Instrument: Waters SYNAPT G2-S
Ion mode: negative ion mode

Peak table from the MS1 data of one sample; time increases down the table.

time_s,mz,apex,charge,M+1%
171,641.077,1.6e3,-,-
171,461.072,1.5e3,-,-
171,501.164,1.4e3,-,-
171,598.739,1.0e3,-,-
171,576.757,9.3e2,-,-
171,338.854,7.6e2,-,-
175,301.002,1.9e3,-,-
175,100.933,9.2e2,-,-
175,255.034,8.7e2,-,-
179,203.083,1.1e3,-,-
183,196.885,1.6e3,-,-
183,404.175,1.1e3,-,-
183,735.109,9.3e2,-,-
183,396.791,7.8e2,-,-
183,579.115,6.4e2,-,-
187,273.985,1.9e3,-,-
187,607.131,1.7e3,-,-
187,389.181,1.3e3,-,-
187,695.177,1.2e3,1,44
187,270.992,7.9e2,-,-
187,529.065,6.7e2,-,-
191,425.182,1.8e3,-,-
191,262.986,1.6e3,-,-
191,179.072,1.0e3,-,-
191,413.180,6.6e2,-,-
196,301.166,1.1e3,-,-
199,577.119,1.0e3,-,-
199,252.042,9.9e2,-,-
199,339.036,9.5e2,-,-
199,264.985,8.5e2,-,-
199,167.050,8.3e2,-,-
199,456.987,7.5e2,-,-
199,379.035,7.1e2,-,-
199,281.139,4.6e2,-,-
204,417.212,1.8e3,-,-
204,208.053,1.6e3,-,-
204,196.052,1.2e3,-,-
204,197.061,1.1e3,-,-
204,381.158,1.1e3,-,-
204,287.056,4.5e2,-,-
204,593.149,4.1e2,-,-
208,367.047,8.3e2,-,-
208,282.992,6.6e2,-,-
208,245.045,6.4e2,-,-
211,317.197,1.1e3,-,-
211,297.170,9.9e2,-,-
211,284.023,9.4e2,-,-
211,271.027,7.0e2,-,-
216,267.123,2.0e3,-,-
216,374.805,1.8e3,-,-
216,273.171,1.6e3,-,-
216,232.875,1.4e3,-,-
216,364.997,1.3e3,-,-
216,415.196,1.2e3,-,-
216,276.847,1.1e3,-,-
216,240.888,7.6e2,-,-
220,136.892,1.5e3,-,-
220,395.135,1.3e3,-,-
220,352.824,1.2e3,-,-
220,367.788,1.0e3,-,-
220,395.042,9.8e2,-,-
220,360.836,9.6e2,-,-
220,241.108,9.2e2,-,-
220,151.887,8.5e2,-,-
220,152.895,7.8e2,-,-
220,382.818,5.5e2,-,-
220,300.862,5.2e2,-,-
220,431.099,4.9e2,-,-
225,509.039,1.4e3,-,-
225,441.105,1.3e3,-,-
225,531.078,1.2e3,-,-
225,282.044,1.2e3,-,-
225,287.831,9.2e2,-,-
225,213.113,8.6e2,-,-
225,135.894,7.2e2,-,-
225,494.760,6.3e2,-,-
225,273.042,5.9e2,-,-
225,696.178,5.2e2,-,-
228,223.099,1.6e3,-,-
228,421.114,1.2e3,-,-
228,500.772,9.7e2,-,-
228,338.817,6.4e2,-,-
228,349.185,5.9e2,-,-
228,163.040,5.7e2,-,-
228,511.053,5.3e2,-,-
228,174.938,4.8e2,-,-
228,249.835,3.9e2,-,-
228,248.846,3.0e2,-,-
233,291.091,1.9e3,-,-
233,194.906,1.6e3,-,-
233,272.829,1.4e3,-,-
233,278.880,9.4e2,-,-
233,257.048,9.4e2,-,-
233,216.854,8.8e2,-,-
233,321.043,8.1e2,-,-
236,385.151,1.9e3,-,-
236,270.829,1.8e3,-,-
236,283.119,1.6e3,-,-
236,152.917,1.1e3,-,-
236,306.920,8.0e2,-,-
